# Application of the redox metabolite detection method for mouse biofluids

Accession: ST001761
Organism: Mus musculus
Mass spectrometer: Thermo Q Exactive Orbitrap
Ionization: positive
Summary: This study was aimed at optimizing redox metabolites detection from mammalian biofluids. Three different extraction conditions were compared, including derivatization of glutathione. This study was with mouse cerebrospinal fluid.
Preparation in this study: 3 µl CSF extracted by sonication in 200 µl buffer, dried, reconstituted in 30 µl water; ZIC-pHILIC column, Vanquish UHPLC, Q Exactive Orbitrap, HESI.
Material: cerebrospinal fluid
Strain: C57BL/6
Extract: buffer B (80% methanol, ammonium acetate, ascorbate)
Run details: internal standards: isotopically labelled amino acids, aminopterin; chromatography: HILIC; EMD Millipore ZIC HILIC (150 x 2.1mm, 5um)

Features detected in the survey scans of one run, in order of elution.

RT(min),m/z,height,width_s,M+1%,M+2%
6.45,168.149,2.1e4,17,-,-
6.45,169.086,2.1e4,39,-,-
6.45,142.086,1.9e4,56,-,-
6.45,557.246,1.9e4,11,-,-
6.45,170.154,1.8e4,12,-,-
6.45,137.071,1.8e4,6,-,-
6.48,199.063,4.1e4,20,-,-
6.48,244.092,3.7e4,26,-,-
6.48,334.337,2.7e4,30,-,-
6.48,410.185,2.6e4,15,-,-
6.48,712.643,2.6e4,20,-,-
6.48,239.128,2.4e4,47,-,-
6.48,665.465,2.4e4,35,-,-
6.48,156.102,2.2e4,9,-,-
6.48,168.138,2.1e4,44,-,-
6.48,195.138,2.1e4,44,-,-
6.48,159.065,1.9e4,14,-,-
6.48,157.086,1.7e4,12,-,-
6.50,139.018,5.9e4,57,-,-
6.50,131.081,2.8e4,50,-,-
6.50,760.218,2.1e4,65,-,-
6.50,166.086,1.9e4,17,-,-
6.53,267.045,5.6e4,15,-,-
6.53,185.154,2.9e4,41,-,-
6.53,87.044,2.0e4,15,-,-
6.55,112.050,4.2e4,24,-,-
6.55,191.128,1.7e4,8,-,-
6.58,266.074,2.8e4,12,-,-
6.58,370.431,2.6e4,9,-,-
6.58,658.509,2.1e4,15,-,-
6.58,242.284,2.1e4,30,-,-
6.58,289.027,1.8e4,11,-,-
6.58,810.751,1.7e4,14,-,-
6.58,203.143,1.6e4,21,-,-
6.58,346.310,1.6e4,17,-,-
6.60,222.097,4.6e4,32,-,-
6.60,236.113,2.7e4,173,-,-
6.60,122.096,2.2e4,81,-,-
6.60,231.159,2.0e4,27,-,-
6.60,165.113,1.9e4,12,-,-
6.60,144.102,1.9e4,29,-,-
6.60,220.133,1.8e4,14,-,-
6.60,158.081,1.8e4,8,-,-
6.60,146.081,1.4e4,17,-,-
6.63,246.094,3.5e4,26,-,-
6.63,115.075,2.4e4,32,-,-
6.63,123.080,2.1e4,11,-,-
6.63,268.190,2.0e4,18,-,-
6.65,322.909,4.0e4,44,-,-
6.65,304.899,3.3e4,45,-,-
6.65,174.112,1.9e4,20,-,-
6.68,224.113,5.8e4,29,-,-
6.68,186.076,3.2e4,45,-,-
6.68,405.299,2.6e4,12,-,-
6.68,382.876,1.8e4,14,-,-
6.68,181.122,1.7e4,15,-,-
6.68,201.098,1.6e4,12,-,-
6.70,336.105,3.1e4,41,-,-
6.70,245.160,3.1e4,14,-,-
6.70,208.081,2.6e4,30,-,-
6.70,177.112,1.9e4,14,-,-
6.70,230.175,1.8e4,20,-,-
6.70,137.046,1.6e4,14,-,-
6.73,367.143,3.7e4,21,-,-
6.73,214.191,3.0e4,21,-,-
6.73,759.220,2.9e4,45,-,-
6.73,111.117,2.2e4,54,-,-
6.73,600.467,2.2e4,11,-,-
6.73,140.107,1.9e4,9,-,-
6.73,103.955,1.8e4,20,-,-
6.73,167.081,1.8e4,14,-,-
6.73,168.066,1.7e4,6,-,-
6.75,267.058,3.6e4,21,-,-
6.75,300.201,2.4e4,15,-,-
6.75,230.916,2.3e4,56,-,-
6.80,196.126,2.4e4,21,-,-
6.83,274.910,3.2e4,29,-,-
6.83,293.174,2.1e4,18,-,-
6.83,180.110,1.9e4,24,-,-
6.83,251.070,1.8e4,32,-,-
6.83,293.195,1.7e4,11,-,-
6.85,832.238,2.1e4,30,-,-
6.85,99.055,2.0e4,48,-,-
6.85,182.009,2.0e4,9,-,-
6.85,158.045,1.9e4,17,-,-
6.85,425.214,1.6e4,9,-,-
6.88,332.999,3.1e4,220,-,-
6.88,162.929,2.8e4,23,-,-
6.88,278.903,2.3e4,14,-,-
6.88,120.089,1.6e4,15,-,-
6.88,155.010,1.5e4,9,-,-
6.90,189.148,2.6e4,68,-,-
6.90,307.113,2.5e4,18,-,-
6.90,600.467,2.0e4,14,-,-
6.93,195.037,7.9e4,21,-,-
6.93,203.139,7.7e4,18,-,-
6.93,127.050,6.1e4,21,-,-
6.93,234.917,5.9e4,30,-,-
6.93,111.092,5.4e4,14,-,-
6.93,493.349,5.2e4,83,-,-
6.93,202.119,5.2e4,20,-,-
6.93,170.165,4.9e4,83,-,-
6.93,218.113,4.7e4,26,-,-
6.93,580.321,4.2e4,15,-,-
6.93,175.071,4.1e4,14,-,-
6.93,244.932,4.0e4,50,-,-
6.93,117.139,3.6e4,6,-,-
6.93,168.946,3.5e4,44,-,-
6.93,270.217,3.5e4,36,-,-
6.93,202.921,3.4e4,38,-,-
6.93,408.368,3.4e4,12,-,-
6.93,334.338,3.3e4,11,-,-
6.93,448.349,3.2e4,211,-,-
6.93,127.087,3.2e4,69,-,-
6.93,158.118,3.1e4,105,-,-
6.93,449.293,3.0e4,44,-,-
6.93,266.914,2.9e4,20,-,-
6.93,160.097,2.9e4,20,-,-
6.93,148.097,2.7e4,27,-,-
6.93,123.080,2.4e4,36,-,-
6.93,439.382,2.3e4,17,-,-
6.93,136.950,2.3e4,14,-,-
6.93,220.133,2.2e4,21,-,-
6.93,234.148,2.1e4,44,-,-
6.93,126.066,1.9e4,26,-,-
6.93,198.124,1.8e4,17,-,-
6.95,257.074,5.3e4,20,-,-
6.95,341.397,2.5e4,30,-,-
6.95,180.159,2.3e4,47,-,-
6.95,425.363,2.2e4,23,-,-
6.95,400.887,2.1e4,39,-,-
6.95,452.394,2.1e4,23,-,-
6.95,340.267,2.0e4,26,-,-
6.95,413.266,1.9e4,39,-,-
6.95,361.222,1.9e4,41,-,-
6.95,187.133,1.4e4,12,-,-
6.98,140.959,2.5e4,41,-,-
6.98,165.091,1.9e4,17,-,-
7.00,217.107,2.8e4,160,-,-
7.00,122.060,2.8e4,133,-,-
7.00,344.891,2.6e4,32,-,-
7.00,355.116,2.1e4,9,-,-
7.00,191.128,1.8e4,14,-,-
7.03,173.092,7.9e4,9,-,-
7.03,113.071,6.2e4,9,-,-
7.03,145.024,6.2e4,21,-,-
7.03,180.087,3.9e4,9,-,-
7.03,217.082,3.8e4,65,-,-
7.03,129.066,3.6e4,12,-,-
7.03,262.091,2.5e4,12,-,-
7.03,268.190,2.0e4,26,-,-
7.03,213.185,1.7e4,18,-,-
7.05,243.170,4.6e4,18,-,-
7.05,150.027,4.4e4,324,-,-
7.05,214.082,2.9e4,20,-,-
7.05,658.509,2.6e4,23,-,-
7.05,125.107,2.5e4,103,-,-
7.05,159.065,2.0e4,21,-,-
7.05,143.118,1.6e4,6,-,-
7.05,163.112,1.5e4,11,-,-
7.05,510.311,1.4e4,12,-,-
7.05,416.214,1.4e4,9,-,-
7.08,240.109,3.7e4,23,-,-
7.08,126.055,2.9e4,97,-,-
7.08,123.097,2.5e4,20,-,-
7.08,284.331,2.4e4,35,-,-
7.08,129.102,2.3e4,29,-,-
7.08,209.013,2.1e4,23,-,-
7.08,126.103,2.1e4,32,-,-
7.08,220.081,1.5e4,18,-,-
7.11,405.299,2.6e4,71,-,-
7.13,170.117,2.3e4,9,-,-
7.16,167.081,1.6e4,17,-,-
7.18,261.108,5.5e4,18,-,-
7.18,535.265,2.5e4,21,-,-
7.18,193.122,2.5e4,24,-,-
7.18,549.412,2.4e4,78,-,-
7.18,464.143,2.4e4,86,-,-
7.18,221.074,1.8e4,11,-,-
7.18,436.304,1.8e4,15,-,-
7.18,125.038,1.7e4,9,-,-
7.18,203.223,1.6e4,17,-,-
7.21,189.073,6.4e4,14,-,-
7.21,194.102,3.3e4,20,-,-
7.21,601.522,3.2e4,23,-,-
7.21,168.138,2.8e4,14,-,-
7.21,537.354,2.6e4,30,-,-
7.21,328.977,2.5e4,15,-,-
7.21,665.465,2.4e4,48,-,-
7.21,236.059,2.4e4,39,-,-
7.21,332.948,2.2e4,17,-,-
7.21,850.782,2.2e4,21,-,-
7.21,319.284,2.0e4,38,-,-
7.21,305.303,2.0e4,15,-,-
7.21,212.212,2.0e4,8,-,-
7.21,214.032,2.0e4,8,-,-
7.21,288.253,1.9e4,24,-,-
7.23,142.969,3.4e4,21,-,-
7.23,253.975,2.9e4,20,-,-
7.23,210.022,2.7e4,20,-,-
